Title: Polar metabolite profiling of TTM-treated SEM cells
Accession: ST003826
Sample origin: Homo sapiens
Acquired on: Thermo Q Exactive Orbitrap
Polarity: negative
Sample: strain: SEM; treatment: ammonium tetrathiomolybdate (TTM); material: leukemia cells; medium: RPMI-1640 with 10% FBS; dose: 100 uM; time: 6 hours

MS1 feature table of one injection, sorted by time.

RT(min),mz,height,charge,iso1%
6.79,169.098,3.8e5,-,-
6.79,376.069,3.6e5,-,-
6.79,154.996,2.8e5,-,-
6.79,128.010,2.7e5,-,-
6.79,387.037,2.5e5,-,-
6.79,319.003,2.3e5,-,-
6.81,323.025,3.5e6,1,14
6.81,330.015,2.6e6,-,-
6.81,162.012,2.5e6,-,-
6.81,556.981,2.0e6,1,20
6.81,277.037,1.8e6,-,-
6.81,72.993,1.0e6,-,-
6.81,554.983,1.0e6,-,-
6.81,132.030,8.5e5,-,-
6.81,134.046,4.8e5,-,-
6.81,462.056,4.6e5,-,-
6.81,332.042,4.4e5,-,-
6.81,178.982,3.9e5,-,-
6.81,200.997,3.6e5,-,-
6.81,425.056,2.7e5,-,-
6.81,94.030,2.7e5,-,-
6.82,71.014,2.0e6,-,-
6.82,361.057,1.6e6,-,-
6.82,163.013,7.5e5,-,-
6.82,304.047,7.3e5,-,-
6.82,401.053,6.2e5,-,-
6.82,153.019,5.5e5,-,-
6.82,280.103,4.4e5,-,-
6.82,227.201,3.8e5,-,-
6.82,389.818,3.7e5,-,-
6.84,354.067,1.6e6,-,-
6.84,275.056,8.9e5,-,-
6.84,158.046,4.5e5,-,-
6.84,335.089,4.1e5,-,-
6.84,154.051,3.9e5,-,-
6.84,494.094,3.4e5,-,-
6.84,303.052,3.2e5,-,-
6.84,398.093,3.0e5,-,-
6.84,161.002,2.8e5,-,-
6.86,349.058,2.3e6,1,16
6.86,171.066,1.6e6,-,-
6.86,117.019,1.3e6,-,-
6.86,138.002,1.0e6,-,-
6.86,393.095,8.9e5,-,-
6.86,304.035,8.1e5,-,-
6.86,348.062,7.2e5,-,-
6.86,355.051,6.2e5,-,-
6.86,394.080,6.1e5,-,-
6.86,240.062,5.9e5,-,-
6.86,317.032,4.5e5,-,-
6.86,115.003,4.3e5,-,-
6.86,197.045,4.2e5,-,-
6.86,408.095,4.1e5,-,-
6.86,417.047,3.6e5,-,-
6.86,397.098,3.4e5,-,-
6.86,410.094,3.0e5,-,-
6.88,305.032,3.1e6,1,12
6.88,116.071,2.6e6,-,-
6.88,122.085,2.6e6,-,-
6.88,419.063,2.5e6,-,-
6.88,270.072,2.5e6,1,10
6.88,189.040,2.0e6,-,-
6.88,347.042,1.3e6,-,-
6.88,161.045,1.1e6,-,-
6.88,319.047,1.1e6,-,-
6.88,364.069,1.1e6,1,35
6.88,144.030,1.1e6,-,-
6.88,380.100,9.3e5,-,-
6.88,360.065,6.6e5,-,-
6.88,409.062,6.4e5,-,-
6.88,332.030,6.0e5,-,-
6.88,418.067,5.4e5,-,-
6.88,127.076,5.0e5,-,-
6.88,296.475,4.9e5,-,-
6.88,308.070,4.6e5,-,-
6.88,439.072,4.3e5,-,-
6.88,331.047,4.2e5,-,-
6.88,326.925,3.9e5,-,-
6.88,231.031,3.8e5,-,-
6.88,345.082,3.7e5,-,-
6.88,248.049,3.5e5,-,-
6.88,245.047,3.4e5,-,-
6.88,200.037,3.0e5,-,-
6.88,334.030,2.7e5,-,-
6.90,131.035,2.8e6,-,-
6.90,309.082,1.6e6,-,-
6.90,441.088,6.1e5,-,-
6.90,365.009,4.2e5,-,-
6.90,151.026,3.4e5,-,-
6.90,348.074,2.5e5,-,-
6.92,174.040,6.8e5,-,-
6.92,130.051,2.7e5,-,-
6.92,227.056,2.5e5,-,-
6.92,378.085,2.5e5,-,-
6.92,321.018,2.5e5,-,-
6.92,99.045,2.4e5,-,-
6.92,103.040,2.4e5,-,-
6.94,307.066,3.2e6,-,-
6.94,166.054,2.0e6,-,-
6.94,336.074,1.6e6,1,24
6.94,221.066,1.5e6,-,-
6.94,361.022,8.1e5,-,-
6.94,237.124,7.2e5,-,-
6.94,267.061,3.3e5,-,-
6.94,625.950,2.9e5,-,-
6.94,371.062,2.8e5,-,-
6.94,268.046,2.7e5,-,-
6.94,464.085,2.6e5,-,-
6.96,593.958,1.2e6,1,26
6.96,335.042,1.2e6,-,-
6.96,458.901,8.7e5,-,-
6.96,350.090,6.1e5,-,-
6.96,254.066,5.3e5,-,-
6.96,392.064,5.2e5,-,-
6.96,320.079,5.2e5,-,-
6.96,391.052,4.9e5,-,-
6.96,463.089,4.9e5,-,-
6.96,375.056,4.7e5,-,-
6.96,112.040,4.5e5,-,-
6.96,239.019,4.5e5,-,-
6.96,334.046,4.1e5,-,-
6.96,290.068,3.8e5,-,-
6.96,320.068,3.4e5,-,-
6.96,315.035,3.4e5,-,-
6.96,255.050,2.9e5,-,-
6.98,313.020,1.2e6,-,-
6.98,213.051,4.1e5,-,-
6.98,433.098,3.6e5,-,-
6.98,184.061,2.9e5,-,-
7.00,124.040,6.7e5,-,-
7.00,343.067,6.5e5,-,-
7.00,142.051,6.4e5,-,-
7.00,273.025,3.6e5,-,-
7.00,139.051,3.4e5,-,-
7.00,230.066,3.3e5,-,-
7.00,160.061,3.2e5,-,-
7.00,443.104,3.1e5,-,-
7.00,358.077,2.8e5,-,-
7.00,96.009,2.6e5,-,-
7.02,152.996,2.2e6,-,-
7.02,351.073,1.4e6,-,-
7.02,271.045,1.1e6,-,-
7.02,337.058,1.1e6,-,-
7.02,363.056,1.1e6,-,-
7.02,293.175,1.0e6,-,-
7.02,377.072,8.4e5,-,-
7.02,288.917,7.0e5,-,-
7.02,187.072,6.3e5,-,-
7.02,387.056,5.7e5,-,-
7.02,241.035,5.2e5,-,-
7.02,318.082,4.5e5,-,-
7.02,202.072,4.3e5,-,-
7.02,439.035,4.1e5,-,-
7.02,346.078,4.1e5,-,-
7.02,86.025,3.8e5,-,-
7.02,145.050,3.8e5,-,-
7.02,453.088,3.7e5,-,-
7.02,302.088,3.7e5,-,-
7.02,388.088,3.4e5,-,-
7.02,302.051,3.3e5,-,-
7.02,153.038,3.2e5,-,-
7.02,321.046,3.0e5,-,-
7.02,294.993,3.0e5,-,-
7.02,284.077,2.8e5,-,-
7.02,311.040,2.7e5,-,-
7.04,361.077,1.3e6,-,-
7.04,272.041,5.7e5,-,-
7.04,85.029,5.3e5,-,-
7.04,253.035,4.6e5,-,-
7.04,270.061,3.9e5,-,-
7.06,334.077,5.5e5,-,-
7.06,220.082,5.1e5,-,-
7.06,225.040,3.7e5,-,-
7.06,275.077,3.6e5,-,-
7.06,196.025,3.4e5,-,-
7.06,232.082,3.3e5,-,-
7.06,218.067,3.1e5,-,-
7.06,244.046,2.8e5,-,-
7.06,172.044,2.6e5,-,-
7.06,475.001,2.3e5,-,-
7.08,172.958,8.0e5,-,-
7.08,243.014,7.5e5,-,-
7.08,227.067,6.4e5,-,-
7.08,200.056,5.6e5,-,-
7.08,109.029,3.7e5,-,-
7.08,407.083,3.5e5,-,-
7.08,153.030,3.1e5,-,-
7.08,157.014,2.5e5,-,-
7.09,143.035,1.0e6,-,-
7.09,300.072,6.0e5,-,-
7.09,187.097,5.5e5,-,-
7.09,262.056,5.2e5,-,-
7.09,298.002,3.8e5,-,-
7.09,175.013,3.4e5,-,-
7.09,290.088,3.3e5,-,-
7.09,223.024,2.7e5,-,-
7.09,413.120,2.7e5,-,-
7.11,215.019,3.0e6,-,-
7.11,247.045,2.9e6,-,-
7.11,331.067,2.7e6,1,13
7.11,235.045,2.6e6,-,-
7.11,120.070,1.7e6,-,-
7.11,286.919,1.2e6,-,-
7.11,333.082,1.2e6,-,-
7.11,139.040,8.2e5,-,-
7.11,113.024,7.9e5,-,-
7.11,445.098,7.9e5,-,-
7.11,214.035,7.2e5,-,-
7.11,245.038,7.1e5,-,-
7.11,279.072,6.4e5,-,-
7.11,343.030,6.2e5,-,-
7.11,379.088,5.2e5,-,-
7.11,303.035,5.1e5,-,-
7.11,373.077,4.2e5,-,-
7.11,421.098,3.2e5,-,-
7.11,197.009,3.0e5,-,-
7.11,95.014,2.7e5,-,-
7.11,402.103,2.6e5,-,-
7.11,257.077,2.2e5,-,-
7.13,213.040,3.7e6,1,11
7.13,289.028,3.4e6,1,14
7.13,349.077,2.2e6,-,-
7.13,237.061,2.0e6,1,15
7.13,229.035,1.7e6,-,-
7.13,242.028,1.7e6,1,18
7.13,175.024,1.6e6,-,-
7.13,303.072,1.5e6,-,-
7.13,125.024,1.3e6,-,-
7.13,228.062,1.3e6,-,-
7.13,220.046,1.2e6,-,-
7.13,347.062,1.2e6,-,-
7.13,221.030,9.1e5,-,-
7.13,299.040,8.4e5,-,-
7.13,363.093,8.3e5,-,-
7.13,389.072,8.3e5,-,-
7.13,155.035,7.6e5,-,-
7.13,264.072,6.5e5,-,-
7.13,181.014,6.0e5,-,-
7.13,419.083,5.9e5,-,-
7.13,233.066,4.5e5,-,-
7.13,393.104,4.4e5,-,-
7.13,331.047,4.2e5,-,-
7.13,274.056,4.1e5,-,-
7.13,251.077,3.6e5,-,-
7.13,401.072,3.4e5,-,-
7.13,195.030,3.4e5,-,-
7.13,435.077,3.3e5,-,-
7.13,123.902,3.3e5,-,-
7.13,298.056,3.2e5,-,-
7.13,308.050,2.9e5,-,-
7.13,96.977,2.9e5,-,-
7.13,360.093,2.7e5,-,-
7.13,126.905,2.5e5,-,-
7.15,293.068,1.0e6,-,-
7.15,201.051,5.2e5,-,-
7.15,157.050,4.7e5,-,-
7.15,248.077,4.4e5,-,-
7.15,188.056,4.4e5,-,-
7.15,81.046,3.7e5,-,-
7.15,285.025,3.6e5,-,-
7.15,345.063,3.6e5,-,-
7.15,246.042,2.3e5,-,-
7.17,249.042,2.4e6,-,-
7.17,288.072,1.7e6,-,-
7.17,263.057,1.6e6,-,-
7.17,269.030,1.3e6,-,-
7.17,248.045,5.5e5,-,-
7.17,133.014,4.2e5,-,-
7.17,166.998,3.2e5,-,-
7.17,275.057,3.0e5,-,-
7.17,169.007,2.9e5,-,-
7.19,321.063,1.4e6,-,-
7.19,278.040,5.4e5,-,-
7.19,212.056,3.9e5,-,-
7.19,323.078,3.8e5,-,-
7.19,784.152,3.5e5,-,-
7.19,289.036,3.4e5,-,-
7.19,333.063,3.2e5,-,-
7.19,172.061,2.6e5,-,-
7.21,301.037,6.7e5,-,-
7.21,156.078,5.2e5,-,-
7.21,137.035,3.7e5,-,-
7.21,93.034,2.6e5,-,-
7.23,276.040,1.3e6,-,-
7.23,245.077,1.3e6,-,-
7.23,311.007,8.0e5,-,-
7.25,151.061,5.5e5,-,-
7.25,146.024,3.4e5,-,-
7.25,290.058,3.0e5,-,-
7.27,185.056,1.1e6,-,-
7.31,180.066,2.2e6,-,-
7.31,396.970,1.5e6,-,-
7.31,105.035,4.9e5,-,-
7.31,163.113,3.9e5,-,-
7.31,295.884,3.6e5,-,-
7.31,102.020,3.5e5,-,-
7.31,376.057,3.3e5,-,-
7.32,104.990,2.2e6,-,-
7.32,105.047,1.7e6,-,-
7.32,105.011,1.6e6,-,-
7.32,255.006,1.3e6,-,-
7.34,211.045,3.1e6,-,-
7.34,72.993,3.1e6,-,-
7.34,308.991,4.9e5,-,-
7.36,190.093,2.5e6,-,-
7.36,146.975,1.8e6,-,-
7.36,254.000,1.6e6,-,-
7.36,124.988,1.1e6,-,-
7.36,179.035,3.4e5,-,-
7.38,149.045,2.1e6,-,-
7.38,223.045,1.8e6,-,-
7.38,397.007,1.0e6,-,-
7.38,316.106,7.0e5,-,-
7.38,399.023,5.8e5,-,-
7.38,423.023,5.3e5,-,-
7.40,215.067,1.2e6,-,-
7.40,105.029,1.1e6,-,-
7.40,105.049,9.7e5,-,-
7.40,105.008,9.5e5,-,-
7.40,218.046,8.1e5,-,-
7.40,199.170,5.8e5,-,-
7.40,143.071,4.8e5,-,-
7.40,218.944,4.4e5,-,-
7.40,91.731,3.2e5,-,-
7.42,105.048,2.0e6,-,-
7.44,296.062,8.9e5,-,-
7.44,401.123,7.9e5,-,-
7.44,188.013,5.1e5,-,-
7.44,260.077,4.9e5,-,-
7.44,312.968,4.6e5,-,-
7.44,214.035,4.1e5,-,-
7.44,278.998,3.5e5,-,-
7.44,185.081,2.9e5,-,-
7.46,305.032,3.5e6,-,-
7.46,187.072,2.1e6,-,-
7.46,292.067,1.8e6,-,-
7.46,219.041,1.3e6,-,-
7.46,318.044,1.2e6,-,-
7.46,248.077,3.5e5,-,-
7.46,342.083,2.3e5,-,-
7.48,283.264,7.2e5,-,-
7.48,219.117,4.7e5,-,-
7.48,102.020,4.6e5,-,-
7.48,378.115,4.0e5,-,-
7.48,448.077,3.5e5,-,-
7.48,201.981,3.5e5,-,-
7.48,156.030,3.3e5,-,-
7.50,90.028,4.2e5,-,-
7.50,322.980,3.7e5,-,-
7.52,208.993,1.1e6,-,-
7.52,319.047,9.1e5,-,-
7.52,76.970,7.7e5,-,-
7.52,301.084,7.1e5,-,-
7.52,286.970,6.7e5,-,-
7.52,347.042,4.8e5,-,-
7.52,292.074,4.3e5,-,-
7.52,243.061,3.8e5,-,-
7.54,297.009,2.7e6,-,-
7.54,426.034,9.8e5,-,-
7.54,419.034,8.7e5,-,-
7.54,221.030,7.5e5,-,-
7.54,400.036,7.5e5,-,-
7.54,101.005,7.4e5,-,-
7.54,159.010,7.0e5,-,-
7.54,251.040,6.8e5,-,-
7.54,222.039,6.8e5,-,-
7.54,296.012,6.7e5,-,-
7.54,193.007,5.5e5,-,-
7.54,376.057,4.8e5,-,-
7.54,142.051,4.7e5,-,-
7.54,304.066,4.7e5,-,-
7.54,340.034,4.2e5,-,-
7.54,306.035,4.2e5,-,-
7.54,274.037,3.6e5,-,-
7.54,122.991,3.6e5,-,-
7.54,116.035,3.4e5,-,-
7.54,115.003,3.4e5,-,-
7.54,206.067,3.2e5,-,-
7.54,390.048,3.0e5,-,-
7.56,320.042,1.9e6,-,-
7.56,329.032,1.6e6,-,-
7.56,382.081,7.6e5,-,-
7.56,245.030,6.8e5,-,-
7.56,403.088,6.5e5,-,-
7.56,353.072,5.2e5,-,-
7.56,174.040,5.1e5,-,-
7.56,354.067,4.2e5,-,-
7.56,275.057,4.2e5,-,-
7.56,118.051,3.6e5,-,-
7.56,207.996,3.5e5,-,-
7.56,374.986,3.5e5,-,-
7.56,333.045,3.3e5,-,-
7.57,229.035,2.6e6,1,14
7.57,172.025,1.6e6,-,-
7.57,287.040,1.4e6,-,-
7.57,80.965,1.1e6,-,-
7.57,186.040,1.1e6,-,-
7.57,230.066,9.5e5,-,-
7.57,118.014,6.0e5,-,-
7.57,492.079,5.1e5,-,-
